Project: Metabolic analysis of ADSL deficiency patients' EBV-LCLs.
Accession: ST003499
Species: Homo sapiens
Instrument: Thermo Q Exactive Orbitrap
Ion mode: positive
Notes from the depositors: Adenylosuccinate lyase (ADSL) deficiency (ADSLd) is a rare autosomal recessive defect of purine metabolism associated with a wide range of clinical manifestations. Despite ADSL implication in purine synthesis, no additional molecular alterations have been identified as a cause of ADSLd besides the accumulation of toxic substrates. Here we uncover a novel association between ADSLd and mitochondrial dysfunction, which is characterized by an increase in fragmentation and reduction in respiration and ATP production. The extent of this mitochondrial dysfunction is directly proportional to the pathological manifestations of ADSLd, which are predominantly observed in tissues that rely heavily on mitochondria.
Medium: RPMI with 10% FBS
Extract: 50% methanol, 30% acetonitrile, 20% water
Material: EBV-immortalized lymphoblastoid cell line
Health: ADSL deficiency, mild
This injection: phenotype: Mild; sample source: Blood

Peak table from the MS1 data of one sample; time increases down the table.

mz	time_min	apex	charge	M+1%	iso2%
183.078	7.33	1.0e5	-	-	-
183.084	7.35	6.9e5	-	-	-
122.086	7.35	2.9e5	-	-	-
172.097	7.35	2.4e5	-	-	-
253.180	7.35	2.0e5	-	-	-
295.166	7.35	1.6e5	-	-	-
119.049	7.35	1.6e5	-	-	-
122.087	7.35	1.4e5	-	-	-
163.053	7.35	1.1e5	-	-	-
145.086	7.35	1.0e5	-	-	-
117.091	7.35	9.1e4	-	-	-
220.182	7.35	8.6e4	-	-	-
168.066	7.37	1.6e5	-	-	-
154.086	7.37	1.2e5	-	-	-
163.123	7.37	1.2e5	-	-	-
338.161	7.37	9.9e4	-	-	-
123.087	7.37	9.7e4	-	-	-
214.253	7.37	8.2e4	-	-	-
225.135	7.39	2.9e5	-	-	-
114.055	7.39	1.9e5	-	-	-
123.078	7.39	1.8e5	-	-	-
156.138	7.39	1.6e5	-	-	-
185.129	7.39	1.5e5	-	-	-
122.069	7.39	1.4e5	-	-	-
200.059	7.39	1.1e5	-	-	-
131.082	7.39	1.0e5	-	-	-
178.107	7.39	9.9e4	-	-	-
237.911	7.39	9.6e4	-	-	-
122.077	7.41	3.3e5	-	-	-
364.342	7.41	1.5e5	-	-	-
166.086	7.41	1.3e5	-	-	-
167.106	7.41	1.2e5	-	-	-
186.222	7.41	1.0e5	-	-	-
200.128	7.41	9.5e4	-	-	-
122.119	7.41	9.2e4	-	-	-
188.128	7.41	9.1e4	-	-	-
86.096	7.44	3.4e5	-	-	-
101.060	7.44	1.5e5	-	-	-
140.070	7.44	1.0e5	-	-	-
208.128	7.46	2.0e5	-	-	-
110.060	7.46	1.6e5	-	-	-
117.066	7.46	1.2e5	-	-	-
74.060	7.46	1.2e5	-	-	-
221.138	7.46	1.1e5	-	-	-
248.150	7.46	8.4e4	-	-	-
358.050	7.48	1.1e5	-	-	-
153.066	7.48	9.5e4	-	-	-
320.243	7.50	1.4e5	-	-	-
162.101	7.52	5.6e5	-	-	-
256.166	7.52	2.2e5	-	-	-
162.085	7.52	2.2e5	-	-	-
103.039	7.52	2.0e5	-	-	-
165.120	7.52	1.7e5	-	-	-
213.124	7.52	1.6e5	-	-	-
162.090	7.54	8.6e5	-	-	-
162.056	7.54	5.7e5	-	-	-
162.094	7.54	4.2e5	-	-	-
127.050	7.54	1.6e5	-	-	-
336.311	7.54	1.2e5	-	-	-
102.068	7.54	1.0e5	-	-	-
139.018	7.56	4.5e5	-	-	-
482.405	7.56	3.2e5	-	-	-
350.326	7.56	2.7e5	-	-	-
304.300	7.56	1.6e5	-	-	-
102.091	7.58	6.3e5	-	-	-
354.285	7.58	1.5e5	-	-	-
186.113	7.58	1.3e5	-	-	-
231.143	7.58	1.3e5	-	-	-
180.102	7.58	1.2e5	-	-	-
203.015	7.58	1.2e5	-	-	-
205.108	7.60	2.1e5	-	-	-
468.389	7.60	2.0e5	-	-	-
125.090	7.63	6.8e5	-	-	-
233.915	7.63	4.4e5	-	-	-
162.126	7.63	3.8e5	-	-	-
208.108	7.63	2.4e5	-	-	-
132.066	7.63	2.2e5	-	-	-
202.180	7.63	2.1e5	-	-	-
300.202	7.63	2.1e5	-	-	-
332.006	7.63	1.6e5	-	-	-
162.129	7.65	3.5e5	-	-	-
161.092	7.65	1.9e5	-	-	-
191.093	7.65	1.7e5	-	-	-
395.356	7.65	1.4e5	-	-	-
162.099	7.67	3.2e5	-	-	-
144.066	7.67	1.3e5	-	-	-
286.201	7.67	1.2e5	-	-	-
148.087	7.69	2.4e5	-	-	-
162.058	7.69	1.7e5	-	-	-
279.101	7.69	1.1e5	-	-	-
95.060	7.71	5.9e5	-	-	-
84.064	7.71	3.5e5	-	-	-
146.111	7.71	2.7e5	-	-	-
162.124	7.73	5.8e5	-	-	-
190.098	7.73	3.8e5	-	-	-
142.123	7.73	1.2e5	-	-	-
309.204	7.73	1.1e5	-	-	-
168.113	7.73	8.0e4	-	-	-
167.082	7.75	1.7e5	-	-	-
280.165	7.75	1.3e5	-	-	-
